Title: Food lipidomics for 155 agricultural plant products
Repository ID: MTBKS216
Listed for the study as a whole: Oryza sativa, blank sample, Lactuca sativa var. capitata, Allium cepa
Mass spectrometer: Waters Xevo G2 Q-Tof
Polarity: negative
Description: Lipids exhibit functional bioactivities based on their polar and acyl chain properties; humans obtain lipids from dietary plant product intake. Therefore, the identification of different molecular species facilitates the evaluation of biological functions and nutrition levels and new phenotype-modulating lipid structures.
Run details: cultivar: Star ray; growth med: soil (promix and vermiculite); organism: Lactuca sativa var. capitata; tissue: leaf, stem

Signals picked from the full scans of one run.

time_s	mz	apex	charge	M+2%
175	144.885	2.1e2	-	-
175	769.442	2.1e2	-	-
175	863.526	1.6e2	-	-
175	789.497	4.1e2	-	-
175	201.801	2.2e2	-	-
175	669.454	4.2e2	-	-
175	109.037	3.7e2	-	-
175	1597.319	1.8e2	-	-
175	848.519	1.6e2	-	-
175	760.235	1.6e2	-	-
175	696.467	3.1e2	-	-
175	322.716	2.3e2	-	-
175	987.551	1.8e2	-	-
175	919.524	1.6e2	-	-
176	809.465	3.0e2	1	-
176	757.470	3.0e2	-	-
176	261.891	2.8e2	-	-
176	886.444	2.5e2	-	-
176	914.391	1.7e2	-	-
176	874.537	2.2e2	-	-
177	832.495	4.6e2	-	-
177	162.835	3.1e2	-	-
177	320.720	1.8e2	-	-
177	695.455	5.4e2	-	-
177	905.480	3.9e2	-	-
177	513.306	3.3e2	-	-
177	916.369	1.7e2	1	-
177	691.429	1.6e2	-	-
177	873.536	3.1e2	-	-
177	790.503	6.5e2	-	-
177	180.840	6.2e2	-	-
177	850.505	4.9e2	-	-
177	844.499	4.2e2	-	-
177	527.292	3.6e2	-	-
177	945.579	2.2e2	-	-
177	809.455	2.1e2	-	-
177	127.053	1.6e2	-	-
178	903.494	7.0e2	-	-
178	824.489	2.4e2	-	-
178	758.457	2.3e2	-	-
178	888.459	1.8e2	-	-
178	662.447	3.6e2	-	-
178	828.493	3.5e2	-	-
178	791.517	2.3e2	-	-
178	123.058	1.9e2	-	-
178	889.502	3.2e2	-	-
178	844.486	1.9e2	-	-
179	788.506	4.6e2	-	-
179	671.466	5.8e2	-	-
179	605.407	5.7e2	-	-
179	823.476	4.7e2	-	-
179	695.471	4.3e2	-	-
179	944.587	3.6e2	-	-
179	142.879	1.8e2	-	-
179	842.571	1.7e2	-	-
179	834.505	6.7e2	-	-
179	1025.653	2.8e2	-	-
179	860.547	2.1e2	-	-
180	281.247	6.6e2	-	-
180	849.502	4.3e2	-	-
180	830.530	5.5e2	-	-
180	672.465	3.6e2	-	-
180	758.452	2.6e2	-	-
180	341.265	2.4e2	-	-
180	322.715	2.0e2	-	-
180	696.469	3.5e2	-	-
180	850.486	3.2e2	-	-
180	758.469	3.2e2	-	-
180	734.437	3.3e2	-	-
180	136.050	2.4e2	-	-
180	837.534	2.1e2	-	-
180	322.719	1.6e2	-	-
181	162.836	4.8e2	-	-
181	759.477	3.0e2	-	-
181	137.010	2.6e2	-	-
181	164.833	2.6e2	-	-
181	760.254	1.8e2	-	-
181	888.471	1.7e2	-	-
181	856.521	1.9e2	-	-
181	144.879	2.5e2	-	-
182	695.468	6.2e2	-	-
182	833.513	5.9e2	-	-
182	617.404	3.7e2	-	-
182	834.531	2.8e2	-	-
182	857.522	2.0e2	-	-
182	975.576	2.5e2	-	-
182	669.437	4.3e2	-	-
182	162.839	2.8e2	-	-
182	760.493	2.8e2	-	-
182	255.826	2.3e2	-	-
182	963.583	1.6e2	-	-
183	884.555	5.0e2	1	-
183	148.049	3.5e2	-	-
183	106.041	1.6e2	-	-
183	841.544	5.0e2	-	-
183	884.566	4.0e2	-	-
183	826.551	2.8e2	-	-
183	694.452	3.7e2	-	-
183	820.520	3.4e2	1	-
183	871.557	3.2e2	-	-
183	992.588	2.0e2	-	-
183	199.806	5.8e2	-	-
183	669.451	3.8e2	-	-
183	759.482	3.3e2	-	-
183	850.496	1.9e2	-	-
183	221.843	1.9e2	-	-
183	777.499	1.5e2	-	-
184	931.605	3.2e2	-	-
184	870.551	4.5e2	-	-
184	945.578	4.3e2	-	-
184	866.581	3.0e2	-	-
184	982.538	3.0e2	-	-
184	943.508	2.4e2	-	-
184	320.716	1.7e2	-	-
184	965.558	1.7e2	-	-
185	197.811	6.4e2	-	-
185	927.527	2.7e2	-	-
185	916.526	2.6e2	-	-
186	723.465	2.4e2	-	-
187	806.539	3.5e2	-	-
187	825.542	3.2e2	-	-
187	930.604	2.9e2	-	-
187	672.469	2.8e2	-	-
188	860.571	6.6e2	-	-
188	695.471	5.9e2	-	-
188	693.442	5.2e2	-	-
188	816.547	4.4e2	1	-
188	852.520	2.4e2	-	-
188	828.501	2.2e2	-	-
188	852.508	5.1e2	-	-
188	825.483	4.8e2	-	-
188	838.536	4.7e2	-	-
188	812.480	4.4e2	-	-
188	788.520	3.4e2	-	-
188	854.518	2.9e2	-	-
188	912.597	1.6e2	-	-
188	833.512	1.5e2	-	-
188	849.514	4.1e2	-	-
188	162.840	2.9e2	-	-
188	844.565	2.7e2	-	-
188	829.509	2.5e2	-	-
188	770.491	2.2e2	-	-
188	713.430	1.9e2	-	-
189	826.494	3.5e2	-	-
189	174.959	3.0e2	-	-
189	807.527	2.9e2	-	-
189	134.035	1.8e2	-	-
189	691.452	1.5e2	-	-
189	109.042	6.8e2	-	-
189	671.477	5.6e2	-	-
189	1001.634	4.5e2	-	-
189	695.456	3.7e2	-	-
189	320.709	2.4e2	-	-
189	789.526	2.8e2	-	-
189	144.880	1.8e2	-	-
190	822.530	4.9e2	1	-
190	219.841	2.6e2	-	-
190	946.621	2.5e2	-	-
190	926.574	2.5e2	-	-
190	160.846	2.3e2	-	-
190	850.524	2.2e2	-	-
190	182.835	1.6e2	-	-
191	905.488	4.4e2	1	-
191	937.467	6.7e2	-	-
192	697.426	3.3e2	-	-
192	962.346	2.4e2	-	-
194	180.836	5.9e2	-	-
194	109.039	6.2e2	-	-
194	795.526	5.9e2	-	-
194	923.593	2.7e2	-	-
195	843.597	2.3e2	-	-
195	761.504	1.6e2	-	-
195	763.457	5.7e2	-	-
195	800.558	5.5e2	-	-
196	669.446	5.7e2	-	-
196	873.582	2.9e2	-	-
196	142.881	2.2e2	-	-
196	691.435	2.0e2	-	-
196	106.040	1.8e2	-	-
197	817.530	3.1e2	-	-
199	816.515	6.4e2	-	-
199	929.591	6.0e2	1	-
199	834.464	5.8e2	-	-
199	829.472	3.0e2	-	-
200	672.472	3.9e2	-	-
200	830.495	2.8e2	-	-
200	804.478	2.5e2	-	-
200	665.423	2.2e2	-	-
200	634.443	6.8e2	-	-
200	623.406	5.5e2	-	-
200	912.592	4.1e2	-	-
200	1143.633	3.7e2	-	-
200	787.523	2.8e2	-	-
200	899.317	2.8e2	-	-
200	123.055	2.6e2	-	-
200	928.601	2.5e2	-	-
200	162.839	1.6e2	-	-
201	124.053	4.2e2	-	-
201	485.282	2.0e2	-	-
201	980.576	1.9e2	-	-
201	921.550	1.9e2	-	-
202	848.574	6.8e2	1	-
202	322.715	3.3e2	-	-
203	771.520	5.2e2	-	-
203	844.520	3.5e2	-	-
203	320.718	2.0e2	-	-
204	635.452	4.5e2	-	-
204	908.490	2.8e2	-	-
204	727.452	1.9e2	-	-
205	614.409	4.7e2	1	-
205	624.463	3.2e2	-	-
206	715.455	6.6e2	-	-
206	672.481	3.1e2	-	-
207	858.535	3.9e2	-	-
208	693.446	6.8e2	-	-
212	971.549	5.8e2	-	-
214	1033.545	6.2e2	-	-
214	320.728	2.9e2	-	-
216	762.502	2.9e2	-	-
216	729.472	1.7e2	-	-
217	806.515	5.9e2	-	-
217	772.511	4.1e2	-	-
222	1517.011	2.5e2	-	-
224	812.505	4.3e2	-	-
224	1007.600	2.3e2	-	-
228	1486.001	4.7e2	-	-
228	144.884	2.7e2	-	-
230	765.517	6.3e2	-	-
232	999.637	6.4e2	-	-
232	1394.958	4.5e2	-	-
232	771.518	2.7e2	-	-
232	764.545	2.3e2	-	-
236	1496.050	5.0e2	-	-
236	839.560	3.8e2	-	-
238	1500.041	5.2e2	-	-
238	697.479	2.7e2	-	-
240	1468.039	5.3e2	-	-
240	840.565	4.8e2	-	-
240	144.880	3.5e2	-	-
244	616.520	5.9e2	-	-
244	758.497	1.8e2	-	-
246	699.494	5.2e2	-	-
246	980.577	2.2e2	-	-
246	1006.627	1.6e2	-	-
247	109.041	5.2e2	-	-
247	941.629	3.8e2	-	-
247	949.621	2.3e2	-	-
248	802.775	5.6e2	-	-
248	1438.021	4.3e2	-	-
248	944.663	4.2e2	-	-
248	106.041	2.3e2	-	-
249	709.481	3.4e2	-	-
250	1464.057	3.5e2	-	-
250	803.713	2.6e2	-	-
250	718.527	1.9e2	-	-
250	142.884	1.5e2	-	-
251	1581.124	4.8e2	-	-
251	553.506	1.6e2	-	-
253	990.625	3.3e2	-	-
253	1465.040	3.1e2	-	-
253	1491.055	1.8e2	-	-
254	768.568	3.0e2	-	-
255	689.514	3.5e2	-	-
255	109.044	2.4e2	-	-
257	842.581	6.3e2	-	-
257	1471.086	4.4e2	-	-
257	485.284	2.1e2	-	-
257	744.498	1.9e2	-	-
259	819.558	7.0e2	-	-
259	1586.144	4.5e2	-	-
259	854.521	4.0e2	-	-
259	820.542	3.4e2	-	-
259	1525.116	1.7e2	-	-
260	768.557	5.3e2	-	-
260	693.449	4.6e2	-	-
260	845.569	4.0e2	-	-
260	776.555	3.7e2	-	-
260	811.556	3.5e2	-	-
260	880.518	2.9e2	-	-
260	758.494	2.7e2	-	-
260	794.523	2.5e2	-	-
260	833.515	2.5e2	-	-
260	873.593	2.2e2	-	-
260	144.883	2.1e2	-	-
260	684.470	2.0e2	-	-
260	924.536	1.8e2	-	-
260	320.715	1.8e2	-	-
261	769.551	5.5e2	-	-
261	690.512	2.7e2	-	-
262	617.514	5.7e2	-	-
262	795.556	5.3e2	-	-
262	1469.075	4.5e2	-	-
262	822.587	3.1e2	-	-
263	832.614	6.9e2	-	-
263	753.555	4.3e2	-	-
263	786.617	3.8e2	-	-
263	686.486	3.3e2	-	-
264	590.495	6.6e2	-	-
264	813.564	4.3e2	-	-
264	1522.072	1.6e2	-	-
264	778.564	4.0e2	1	-
264	856.605	3.9e2	-	-
264	554.520	2.9e2	-	-
265	939.515	3.6e2	-	-
265	1006.648	2.6e2	-	-
265	943.637	3.8e2	-	-
265	1037.524	2.5e2	-	-
265	669.456	2.4e2	-	-
265	142.886	2.1e2	-	-
266	993.545	5.2e2	-	-
266	1019.508	4.7e2	-	-
266	928.634	2.6e2	-	-
266	976.533	2.4e2	-	-
267	717.518	5.4e2	-	-
269	1084.370	1.9e2	-	-
269	160.840	1.8e2	-	-
269	669.448	1.6e2	-	-
270	1095.391	5.6e2	1	-
270	999.540	4.1e2	-	-
270	1087.345	3.8e2	-	-
270	671.460	3.4e2	-	-
270	1094.396	3.0e2	-	-
270	1035.544	2.9e2	-	-
270	973.540	2.0e2	-	-
271	1047.545	2.7e2	-	-
271	1010.534	2.4e2	-	-
272	843.582	5.1e2	-	-
272	433.373	4.9e2	-	-
272	1009.511	4.6e2	-	-
272	1021.516	4.2e2	-	-
272	1022.540	2.9e2	-	-
272	1034.551	2.7e2	-	-
272	854.595	2.4e2	-	-
273	714.511	5.6e2	-	-
273	947.666	4.3e2	-	-
273	713.495	2.3e2	-	-
273	739.532	5.6e2	1	-
273	815.556	4.1e2	-	-
273	1025.560	2.0e2	-	-
273	852.592	2.0e2	-	-
273	819.535	1.8e2	-	-
274	817.536	3.8e2	-	-
275	109.038	6.2e2	-	-
275	930.690	3.5e2	-	-
275	815.573	3.0e2	-	-
275	694.455	1.6e2	-	-
276	1015.671	5.6e2	-	-
276	948.676	3.8e2	-	-
276	696.476	3.1e2	-	-
276	1049.564	2.4e2	-	-
276	851.572	3.5e2	-	-
276	824.554	3.4e2	-	-
277	109.040	4.6e2	-	-
277	695.461	4.4e2	-	-
277	584.523	4.2e2	-	-
277	822.567	3.6e2	-	-
277	1591.185	2.8e2	-	-
277	182.833	1.8e2	-	-
277	485.295	1.7e2	-	-
277	883.563	3.4e2	-	-
277	1529.146	3.0e2	-	-
277	683.474	1.7e2	-	-
278	672.476	5.1e2	-	-
278	868.613	2.2e2	-	-
278	821.565	4.2e2	-	-
278	882.554	3.7e2	-	-
278	824.544	2.8e2	-	-
279	685.496	5.4e2	-	-
279	671.468	5.0e2	-	-
279	900.630	2.2e2	-	-
279	935.489	1.8e2	-	-
279	745.549	1.8e2	-	-
279	713.513	1.6e2	-	-
280	814.565	6.7e2	-	-
280	792.545	5.6e2	-	-
280	847.586	4.5e2	-	-
280	873.573	1.8e2	-	-
280	715.526	5.9e2	-	-
280	858.618	5.3e2	-	-
281	791.539	6.0e2	-	-
281	933.492	5.7e2	-	-
281	685.482	4.7e2	-	-
281	819.545	2.6e2	-	-
281	144.878	2.6e2	-	-
282	1274.892	7.0e2	1	-
282	624.558	4.3e2	-	-
282	716.532	1.7e2	-	-
282	197.807	5.6e2	-	-
282	1035.534	3.4e2	-	-
282	137.009	2.7e2	-	-
282	824.555	2.6e2	-	-
282	992.663	1.9e2	-	-
283	1004.546	6.8e2	-	-
283	670.565	6.6e2	1	-
283	687.550	6.4e2	-	-
283	1018.521	6.0e2	-	-
283	1017.540	5.7e2	-	-
283	662.529	4.4e2	-	-
283	858.627	4.1e2	-	-
283	199.804	4.0e2	-	-
